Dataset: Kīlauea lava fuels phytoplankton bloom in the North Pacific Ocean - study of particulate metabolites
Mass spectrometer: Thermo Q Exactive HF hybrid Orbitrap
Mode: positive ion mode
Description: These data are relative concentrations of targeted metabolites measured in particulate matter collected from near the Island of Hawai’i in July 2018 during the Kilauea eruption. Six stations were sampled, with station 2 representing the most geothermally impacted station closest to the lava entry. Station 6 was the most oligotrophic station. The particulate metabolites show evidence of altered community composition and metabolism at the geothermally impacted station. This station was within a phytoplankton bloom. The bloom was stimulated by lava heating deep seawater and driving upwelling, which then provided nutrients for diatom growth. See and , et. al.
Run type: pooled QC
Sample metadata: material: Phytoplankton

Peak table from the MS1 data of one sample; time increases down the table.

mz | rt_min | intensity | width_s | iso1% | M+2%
464.726 | 0.71 | 4.2e5 | 3 | - | -
227.923 | 0.71 | 3.4e5 | 5 | - | -
232.908 | 0.71 | 7.3e5 | 3 | - | -
348.825 | 0.71 | 5.9e5 | 4 | - | -
252.144 | 0.71 | 5.0e5 | 3 | - | -
192.024 | 0.71 | 4.4e5 | 3 | - | -
242.000 | 0.72 | 7.2e5 | 6 | - | -
129.066 | 0.72 | 4.9e5 | 2 | - | -
116.107 | 0.72 | 4.5e5 | 4 | - | -
408.781 | 0.72 | 4.0e5 | 4 | - | -
406.784 | 0.72 | 3.8e5 | 3 | - | -
350.822 | 0.72 | 3.4e5 | 5 | - | -
288.851 | 0.72 | 3.2e5 | 6 | - | -
111.010 | 0.73 | 5.0e5 | 13 | - | -
176.092 | 0.73 | 5.0e5 | 2 | - | -
290.848 | 0.73 | 4.1e5 | 7 | - | -
321.846 | 0.73 | 3.3e5 | 6 | - | -
101.026 | 0.74 | 6.1e5 | 16 | - | -
145.061 | 0.74 | 6.0e5 | 3 | - | -
114.078 | 0.74 | 5.8e5 | 3 | - | -
454.714 | 0.74 | 5.1e5 | 2 | - | -
582.578 | 0.74 | 4.6e5 | 4 | - | -
270.964 | 0.74 | 4.1e5 | 9 | - | -
544.590 | 0.74 | 4.1e5 | 5 | - | -
189.123 | 0.74 | 4.1e5 | 4 | - | -
514.670 | 0.74 | 4.0e5 | 7 | - | -
291.830 | 0.74 | 3.9e5 | 6 | - | -
704.485 | 0.74 | 3.7e5 | 4 | - | -
396.815 | 0.74 | 3.7e5 | 8 | - | -
540.596 | 0.74 | 3.6e5 | 4 | - | -
370.714 | 0.74 | 3.5e5 | 5 | - | -
398.734 | 0.74 | 3.3e5 | 4 | - | -
572.630 | 0.74 | 3.3e5 | 5 | - | -
622.540 | 0.74 | 3.2e5 | 5 | - | -
291.788 | 0.74 | 3.1e5 | 5 | - | -
522.622 | 0.74 | 3.1e5 | 4 | - | -
414.693 | 0.74 | 3.0e5 | 5 | - | -
588.567 | 0.74 | 3.0e5 | 4 | - | -
516.667 | 0.74 | 2.8e5 | 6 | - | -
154.036 | 0.74 | 2.7e5 | 9 | - | -
323.843 | 0.74 | 2.6e5 | 4 | - | -
508.622 | 0.74 | 2.3e5 | 3 | - | -
456.711 | 0.75 | 6.2e5 | 7 | - | -
336.860 | 0.75 | 6.2e5 | 9 | - | -
149.063 | 0.75 | 4.9e5 | 2 | - | -
231.971 | 0.75 | 4.3e5 | 8 | - | -
642.534 | 0.75 | 4.2e5 | 4 | - | -
174.112 | 0.75 | 3.9e5 | 3 | - | -
346.888 | 0.75 | 3.8e5 | 8 | - | -
238.821 | 0.75 | 3.8e5 | 5 | - | -
486.632 | 0.75 | 3.5e5 | 5 | - | -
600.551 | 0.75 | 3.1e5 | 5 | - | -
760.448 | 0.75 | 3.0e5 | 3 | - | -
396.737 | 0.75 | 2.9e5 | 5 | - | -
304.914 | 0.75 | 2.9e5 | 6 | - | -
319.849 | 0.75 | 2.9e5 | 4 | - | -
130.086 | 0.75 | 2.8e5 | 2 | - | -
175.913 | 0.75 | 2.7e5 | 7 | - | -
502.704 | 0.75 | 2.6e5 | 6 | - | -
422.682 | 0.75 | 2.4e5 | 4 | - | -
454.774 | 0.75 | 2.3e5 | 6 | - | -
311.817 | 0.75 | 2.3e5 | 7 | - | -
196.875 | 0.75 | 2.2e5 | 6 | - | -
512.732 | 0.75 | 2.1e5 | 5 | - | -
158.104 | 0.76 | 7.1e5 | 2 | - | -
209.084 | 0.76 | 7.1e5 | 4 | - | -
187.108 | 0.76 | 5.9e5 | 2 | - | -
394.818 | 0.76 | 5.0e5 | 7 | - | -
262.933 | 0.76 | 4.3e5 | 7 | - | -
270.869 | 0.76 | 3.8e5 | 10 | - | -
338.778 | 0.76 | 3.6e5 | 4 | - | -
400.749 | 0.76 | 3.4e5 | 7 | - | -
103.051 | 0.76 | 2.8e5 | 7 | - | -
281.898 | 0.76 | 2.7e5 | 4 | - | -
163.012 | 0.76 | 2.4e5 | 7 | - | -
93.022 | 0.76 | 2.4e5 | 6 | - | -
120.033 | 0.76 | 2.3e5 | 9 | - | -
291.105 | 0.77 | 6.4e5 | 3 | - | -
167.074 | 0.77 | 5.8e5 | 2 | - | -
94.547 | 0.77 | 5.1e5 | 12 | - | -
122.547 | 0.77 | 5.1e5 | 9 | - | -
260.936 | 0.77 | 4.3e5 | 9 | - | -
116.002 | 0.77 | 4.2e5 | 334 | - | -
214.943 | 0.77 | 2.7e5 | 7 | - | -
162.007 | 0.77 | 1.8e5 | 165 | - | -
182.067 | 0.78 | 3.4e5 | 4 | - | -
145.108 | 0.78 | 2.8e5 | 2 | - | -
313.814 | 0.78 | 2.1e5 | 7 | - | -
162.015 | 0.78 | 1.9e5 | 5 | - | -
108.045 | 0.78 | 1.8e5 | 13 | - | -
396.755 | 0.79 | 5.1e5 | 8 | - | -
458.708 | 0.79 | 3.6e5 | 7 | - | -
338.857 | 0.79 | 3.3e5 | 9 | - | -
391.032 | 0.79 | 3.3e5 | 2 | - | -
369.051 | 0.79 | 3.2e5 | 3 | - | -
156.102 | 0.79 | 2.8e5 | 3 | - | -
213.036 | 0.79 | 2.7e5 | 5 | - | -
328.829 | 0.79 | 2.6e5 | 7 | - | -
446.743 | 0.79 | 2.5e5 | 5 | - | -
129.091 | 0.79 | 2.3e5 | 15 | - | -
99.081 | 0.79 | 1.7e5 | 16 | - | -
115.958 | 0.79 | 1.5e5 | 250 | - | -
102.092 | 0.80 | 7.1e5 | 33 | - | -
186.112 | 0.80 | 5.9e5 | 6 | - | -
444.746 | 0.80 | 4.0e5 | 6 | - | -
96.045 | 0.80 | 4.0e5 | 3 | - | -
265.131 | 0.80 | 3.7e5 | 2 | - | -
342.790 | 0.80 | 3.3e5 | 7 | - | -
326.832 | 0.80 | 3.3e5 | 7 | - | -
384.790 | 0.80 | 2.7e5 | 8 | - | -
386.787 | 0.80 | 2.7e5 | 7 | - | -
139.052 | 0.80 | 2.6e5 | 3 | - | -
252.940 | 0.80 | 2.0e5 | 6 | - | -
402.763 | 0.80 | 1.7e5 | 4 | - | -
292.863 | 0.80 | 1.5e5 | 5 | - | -
129.052 | 0.81 | 7.0e5 | 3 | - | -
180.894 | 0.81 | 5.8e5 | 11 | - | -
130.050 | 0.81 | 5.1e5 | 2 | - | -
148.097 | 0.81 | 3.8e5 | 7 | - | -
122.060 | 0.81 | 3.6e5 | 18 | - | -
284.850 | 0.81 | 2.5e5 | 9 | - | -
238.853 | 0.81 | 2.5e5 | 8 | - | -
296.812 | 0.81 | 1.7e5 | 5 | - | -
400.766 | 0.81 | 1.4e5 | 4 | - | -
148.043 | 0.82 | 4.1e5 | 5 | - | -
166.916 | 0.82 | 4.0e5 | 10 | - | -
191.054 | 0.82 | 3.7e5 | 5 | - | -
192.159 | 0.82 | 3.2e5 | 2 | - | -
168.102 | 0.82 | 2.7e5 | 5 | - | -
351.116 | 0.82 | 2.5e5 | 2 | - | -
364.811 | 0.82 | 2.0e5 | 6 | - | -
258.981 | 0.82 | 1.6e5 | 3 | - | -
236.998 | 0.82 | 1.5e5 | 4 | - | -
166.053 | 0.83 | 2.1e5 | 3 | - | -
267.918 | 0.84 | 2.8e5 | 9 | - | -
226.891 | 0.84 | 2.3e5 | 14 | - | -
313.911 | 0.84 | 2.1e5 | 17 | - | -
111.081 | 0.84 | 2.0e5 | 44 | - | -
141.091 | 0.84 | 2.0e5 | 74 | - | -
177.131 | 0.84 | 1.7e5 | 3 | - | -
315.944 | 0.84 | 1.5e5 | 5 | - | -
287.896 | 0.84 | 1.3e5 | 4 | - | -
217.089 | 0.84 | 1.3e5 | 13 | - | -
130.024 | 0.84 | 1.2e5 | 10 | - | -
229.958 | 0.85 | 4.9e5 | 18 | - | -
99.056 | 0.85 | 4.0e5 | 33 | - | -
207.069 | 0.85 | 3.5e5 | 4 | - | -
125.096 | 0.85 | 2.6e5 | 37 | - | -
352.846 | 0.85 | 2.3e5 | 5 | - | -
120.024 | 0.85 | 1.8e5 | 3 | - | -
113.096 | 0.85 | 1.3e5 | 13 | - | -
212.074 | 0.86 | 7.3e5 | 55 | - | -
262.050 | 0.86 | 3.7e5 | 37 | - | -
306.852 | 0.86 | 3.4e5 | 7 | - | -
316.978 | 0.86 | 2.6e5 | 20 | - | -
290.061 | 0.86 | 2.5e5 | 2 | - | -
245.150 | 0.86 | 1.8e5 | 2 | - | -
323.091 | 0.86 | 1.6e5 | 28 | - | -
183.965 | 0.86 | 1.3e5 | 17 | - | -
163.019 | 0.86 | 1.2e5 | 17 | - | -
222.920 | 0.86 | 1.2e5 | 15 | - | -
146.092 | 0.87 | 4.3e5 | 2 | - | -
284.870 | 0.87 | 3.9e5 | 14 | - | -
223.063 | 0.87 | 2.1e5 | 2 | - | -
244.902 | 0.87 | 2.0e5 | 5 | - | -
330.863 | 0.87 | 1.5e5 | 5 | - | -
297.933 | 0.87 | 1.5e5 | 13 | - | -
144.934 | 0.87 | 1.3e5 | 11 | - | -
235.907 | 0.87 | 8.9e4 | 2 | - | -
172.091 | 0.87 | 6.2e5 | 2 | - | -
262.888 | 0.87 | 3.1e5 | 20 | - | -
113.060 | 0.87 | 2.2e5 | 33 | - | -
120.981 | 0.87 | 2.2e5 | 13 | - | -
127.076 | 0.87 | 2.1e5 | 52 | - | -
197.992 | 0.87 | 1.4e5 | 94 | - | -
199.169 | 0.87 | 1.0e5 | 78 | - | -
182.118 | 0.88 | 7.3e5 | 2 | - | -
172.133 | 0.88 | 7.2e5 | 4 | - | -
102.971 | 0.88 | 4.9e5 | 154 | - | -
260.197 | 0.88 | 3.4e5 | 2 | - | -
105.004 | 0.88 | 3.0e5 | 12 | - | -
130.086 | 0.88 | 2.4e5 | 2 | - | -
99.045 | 0.88 | 2.2e5 | 10 | - | -
109.102 | 0.88 | 1.6e5 | 70 | - | -
169.098 | 0.88 | 1.5e5 | 3 | - | -
118.992 | 0.88 | 1.0e5 | 12 | - | -
108.081 | 0.88 | 9.1e4 | 14 | - | -
184.133 | 0.89 | 6.2e5 | 2 | - | -
137.059 | 0.89 | 4.0e5 | 3 | - | -
120.024 | 0.89 | 3.2e5 | 3 | - | -
101.060 | 0.89 | 2.5e5 | 29 | - | -
183.154 | 0.89 | 1.7e5 | 2 | - | -
111.044 | 0.89 | 1.3e5 | 42 | - | -
110.060 | 0.89 | 9.7e4 | 4 | - | -
123.117 | 0.89 | 8.9e4 | 30 | - | -
191.034 | 0.90 | 6.6e5 | 3 | - | -
246.964 | 0.90 | 5.8e5 | 3 | - | -
308.954 | 0.90 | 5.2e5 | 3 | - | -
244.014 | 0.90 | 5.2e5 | 3 | - | -
168.565 | 0.90 | 5.0e5 | 35 | - | -
184.980 | 0.90 | 4.8e5 | 3 | - | -
162.998 | 0.90 | 4.8e5 | 2 | - | -
243.059 | 0.90 | 3.4e5 | 3 | - | -
200.041 | 0.90 | 3.2e5 | 2 | - | -
306.004 | 0.90 | 3.1e5 | 2 | - | -
218.139 | 0.90 | 2.9e5 | 4 | - | -
179.017 | 0.90 | 2.9e5 | 2 | - | -
116.053 | 0.90 | 2.8e5 | 3 | - | -
330.936 | 0.90 | 2.8e5 | 3 | - | -
246.011 | 0.90 | 2.5e5 | 3 | - | -
224.982 | 0.90 | 2.5e5 | 3 | - | -
180.136 | 0.90 | 2.3e5 | 2 | - | -
228.035 | 0.90 | 2.2e5 | 2 | - | -
220.043 | 0.90 | 2.2e5 | 2 | - | -
260.946 | 0.90 | 2.1e5 | 3 | - | -
222.112 | 0.90 | 2.0e5 | 2 | - | -
233.150 | 0.90 | 2.0e5 | 2 | - | -
286.972 | 0.90 | 1.9e5 | 2 | - | -
248.961 | 0.90 | 1.8e5 | 3 | - | -
282.928 | 0.90 | 1.6e5 | 3 | - | -
246.145 | 0.90 | 1.6e5 | 3 | - | -
241.029 | 0.90 | 1.2e5 | 5 | - | -
157.122 | 0.90 | 1.2e5 | 26 | - | -
179.981 | 0.90 | 8.9e4 | 27 | - | -
153.040 | 0.91 | 6.7e5 | 3 | - | -
124.044 | 0.91 | 6.2e5 | 22 | - | -
168.123 | 0.91 | 6.1e5 | 2 | - | -
184.097 | 0.91 | 3.8e5 | 3 | - | -
247.129 | 0.91 | 2.8e5 | 6 | - | -
260.161 | 0.91 | 2.7e5 | 3 | - | -
223.057 | 0.91 | 2.7e5 | 3 | - | -
187.058 | 0.91 | 2.7e5 | 3 | - | -
97.065 | 0.91 | 2.3e5 | 97 | - | -
113.035 | 0.91 | 1.8e5 | 3 | - | -
239.034 | 0.91 | 1.4e5 | 6 | - | -
140.534 | 0.91 | 1.1e5 | 25 | - | -
195.113 | 0.92 | 2.3e5 | 2 | - | -
241.155 | 0.92 | 2.2e5 | 2 | - | -
250.111 | 0.92 | 1.8e5 | 2 | - | -
125.060 | 0.92 | 1.7e5 | 76 | - | -
157.047 | 0.92 | 1.1e5 | 9 | - | -
212.053 | 0.93 | 3.2e5 | 5 | - | -
288.203 | 0.93 | 2.8e5 | 3 | - | -
190.071 | 0.93 | 1.3e5 | 3 | - | -
95.546 | 0.93 | 9.8e4 | 14 | - | -
98.060 | 0.93 | 8.4e4 | 49 | - | -
252.941 | 0.93 | 7.7e4 | 11 | - | -
144.138 | 0.93 | 6.0e4 | 3 | - | -
416.178 | 0.94 | 5.4e5 | 2 | - | -
233.100 | 0.94 | 5.0e5 | 3 | - | -
450.139 | 0.94 | 2.4e5 | 2 | - | -
198.149 | 0.94 | 1.2e5 | 2 | - | -
315.944 | 0.94 | 9.3e4 | 9 | - | -
308.762 | 0.94 | 9.2e4 | 9 | - | -
293.961 | 0.94 | 8.7e4 | 16 | - | -
364.810 | 0.94 | 7.8e4 | 7 | - | -
414.162 | 0.95 | 2.6e5 | 2 | - | -
221.140 | 0.95 | 2.6e5 | 3 | - | -
238.094 | 0.95 | 1.8e5 | 2 | - | -
255.988 | 0.95 | 8.8e4 | 10 | - | -
165.071 | 0.95 | 8.6e4 | 18 | - | -
338.959 | 0.95 | 8.5e4 | 12 | - | -
237.920 | 0.95 | 8.1e4 | 17 | - | -
240.109 | 0.95 | 8.0e4 | 2 | - | -
346.888 | 0.95 | 7.2e4 | 8 | - | -
245.959 | 0.95 | 7.1e4 | 10 | - | -
246.021 | 0.95 | 6.3e4 | 13 | - | -
226.952 | 0.95 | 6.2e4 | 4 | - | -
317.134 | 0.96 | 4.3e5 | 2 | - | -
332.955 | 0.96 | 1.7e5 | 23 | - | -
272.961 | 0.96 | 9.9e4 | 17 | - | -
157.086 | 0.96 | 9.2e4 | 4 | - | -
186.027 | 0.96 | 8.2e4 | 14 | - | -
92.523 | 0.96 | 8.0e4 | 27 | - | -
106.066 | 0.96 | 7.7e4 | 30 | - | -
299.930 | 0.96 | 7.6e4 | 7 | - | -
326.831 | 0.96 | 7.0e4 | 6 | - | -
191.927 | 0.96 | 6.7e4 | 24 | - | -
104.908 | 0.96 | 6.5e4 | 7 | - | -
185.942 | 0.96 | 6.2e4 | 7 | - | -
181.122 | 0.96 | 5.4e4 | 3 | - | -
198.062 | 0.97 | 5.1e5 | 3 | - | -
203.139 | 0.97 | 2.8e5 | 6 | - | -
197.122 | 0.97 | 2.7e5 | 2 | - | -
235.907 | 0.97 | 1.2e5 | 26 | - | -
210.856 | 0.97 | 7.1e4 | 8 | - | -
126.006 | 0.97 | 7.0e4 | 10 | - | -
249.946 | 0.97 | 6.9e4 | 8 | - | -
185.165 | 0.98 | 5.0e5 | 3 | - | -
119.049 | 0.98 | 3.8e5 | 2 | - | -
91.055 | 0.98 | 2.9e5 | 4 | - | -
147.044 | 0.98 | 2.7e5 | 2 | - | -
166.072 | 0.98 | 2.4e5 | 2 | - | -
226.045 | 0.98 | 1.7e5 | 2 | - | -
214.252 | 0.98 | 1.5e5 | 2 | - | -
204.995 | 0.98 | 1.2e5 | 31 | - | -
303.902 | 0.98 | 7.6e4 | 14 | - | -
239.917 | 0.98 | 7.1e4 | 18 | - | -
159.500 | 0.98 | 5.8e4 | 10 | - | -
143.068 | 0.99 | 4.9e5 | 2 | - | -
221.008 | 0.99 | 3.8e5 | 35 | - | -
244.024 | 0.99 | 3.4e5 | 25 | - | -
379.148 | 0.99 | 2.1e5 | 4 | - | -
213.925 | 0.99 | 1.5e5 | 5 | - | -
194.139 | 0.99 | 1.2e5 | 3 | - | -
150.938 | 0.99 | 1.1e5 | 2 | - | -
122.969 | 0.99 | 9.9e4 | 3 | - | -
204.957 | 0.99 | 8.7e4 | 17 | - | -
262.913 | 0.99 | 8.5e4 | 30 | - | -
218.975 | 1.00 | 4.3e5 | 126 | - | -
261.145 | 1.00 | 1.6e5 | 4 | - | -
329.171 | 1.00 | 1.6e5 | 4 | - | -
217.155 | 1.00 | 1.2e5 | 2 | - | -
215.139 | 1.00 | 9.8e4 | 4 | - | -
193.063 | 1.00 | 9.2e4 | 12 | - | -
170.961 | 1.00 | 7.6e4 | 92 | - | -
220.935 | 1.00 | 6.8e4 | 30 | - | -
219.929 | 1.00 | 6.8e4 | 21 | - | -
263.051 | 1.00 | 6.1e4 | 6 | - | -
244.902 | 1.01 | 1.2e5 | 18 | - | -
309.939 | 1.01 | 1.0e5 | 23 | - | -
152.983 | 1.01 | 9.3e4 | 36 | - | -
174.149 | 1.01 | 8.7e4 | 2 | - | -
241.911 | 1.01 | 7.3e4 | 7 | - | -
180.574 | 1.02 | 2.2e5 | 27 | - | -
93.045 | 1.02 | 1.8e5 | 2 | - | -
285.646 | 1.02 | 1.6e5 | 3 | - | -
175.079 | 1.02 | 1.6e5 | 2 | - | -
280.993 | 1.02 | 7.1e4 | 33 | - | -
154.980 | 1.02 | 6.3e4 | 27 | - | -
185.031 | 1.02 | 5.4e4 | 5 | - | -
229.925 | 1.02 | 5.1e4 | 3 | - | -
291.070 | 1.03 | 4.7e5 | 2 | - | -
269.088 | 1.03 | 3.9e5 | 2 | - | -
160.108 | 1.03 | 2.5e5 | 3 | - | -
272.092 | 1.03 | 2.0e5 | 2 | - | -
269.101 | 1.03 | 1.6e5 | 2 | - | -
290.086 | 1.03 | 1.6e5 | 2 | - | -
318.975 | 1.03 | 4.8e4 | 9 | - | -
158.118 | 1.04 | 1.6e5 | 3 | - | -
155.993 | 1.04 | 9.8e4 | 14 | - | -
152.042 | 1.04 | 8.8e4 | 22 | - | -
110.060 | 1.04 | 6.9e4 | 43 | - | -
111.012 | 1.04 | 4.7e4 | 4 | - | -
129.979 | 1.05 | 1.6e5 | 194 | - | -
187.144 | 1.05 | 9.4e4 | 9 | - | -
147.990 | 1.05 | 6.7e4 | 158 | - | -
111.522 | 1.05 | 5.0e4 | 12 | - | -
368.822 | 1.05 | 4.9e4 | 4 | - | -
240.181 | 1.06 | 4.8e5 | 2 | - | -
146.154 | 1.06 | 3.5e5 | 3 | - | -
187.094 | 1.06 | 2.5e5 | 3 | - | -
212.149 | 1.06 | 2.1e5 | 2 | - | -
109.065 | 1.06 | 1.1e5 | 62 | - | -
193.974 | 1.06 | 7.8e4 | 92 | - | -
257.889 | 1.06 | 7.8e4 | 21 | - | -
170.958 | 1.06 | 6.4e4 | 160 | - | -
208.859 | 1.06 | 6.0e4 | 9 | - | -
264.047 | 1.06 | 5.8e4 | 23 | - | -
200.008 | 1.06 | 5.1e4 | 6 | - | -
116.053 | 1.06 | 4.7e4 | 4 | - | -
159.028 | 1.07 | 6.6e5 | 2 | - | -
231.084 | 1.07 | 4.7e5 | 3 | - | -
122.060 | 1.07 | 2.6e5 | 11 | - | -
182.104 | 1.07 | 2.2e5 | 3 | - | -
185.042 | 1.07 | 1.6e5 | 5 | - | -
219.054 | 1.07 | 1.5e5 | 3 | - | -
138.043 | 1.07 | 1.4e5 | 2 | - | -
117.091 | 1.07 | 1.3e5 | 3 | - | -
209.102 | 1.07 | 7.1e4 | 2 | - | -
152.128 | 1.08 | 3.0e5 | 3 | - | -
277.126 | 1.08 | 2.8e5 | 3 | - | -
135.102 | 1.08 | 2.6e5 | 4 | - | -
184.047 | 1.08 | 2.2e5 | 2 | - | -
139.075 | 1.08 | 2.0e5 | 110 | - | -
120.066 | 1.08 | 1.4e5 | 4 | - | -
203.076 | 1.08 | 1.3e5 | 3 | - | -
128.055 | 1.08 | 1.1e5 | 3 | - | -
212.023 | 1.08 | 1.0e5 | 3 | - | -
121.065 | 1.08 | 9.9e4 | 8 | - | -
180.159 | 1.08 | 7.4e4 | 2 | - | -
369.050 | 1.08 | 5.0e4 | 7 | - | -
181.127 | 1.09 | 6.2e5 | 3 | - | -
109.522 | 1.09 | 6.9e4 | 4 | - | -
284.099 | 1.10 | 7.0e5 | 3 | - | -
289.084 | 1.10 | 3.6e5 | 3 | - | -
219.134 | 1.10 | 2.1e5 | 5 | - | -
306.081 | 1.10 | 1.7e5 | 3 | - | -
144.138 | 1.10 | 9.8e4 | 9 | - | -
170.994 | 1.10 | 6.0e4 | 28 | - | -
144.066 | 1.10 | 6.0e4 | 3 | - | -
133.927 | 1.10 | 5.4e4 | 79 | - | -
206.894 | 1.10 | 4.5e4 | 5 | - | -
186.039 | 1.11 | 2.9e5 | 2 | - | -
189.123 | 1.11 | 2.7e5 | 5 | - | -
131.930 | 1.11 | 1.9e5 | 86 | - | -
217.154 | 1.11 | 1.3e5 | 3 | - | -
294.181 | 1.11 | 1.3e5 | 2 | - | -
112.051 | 1.11 | 9.7e4 | 4 | - | -
276.108 | 1.11 | 7.4e4 | 3 | - | -
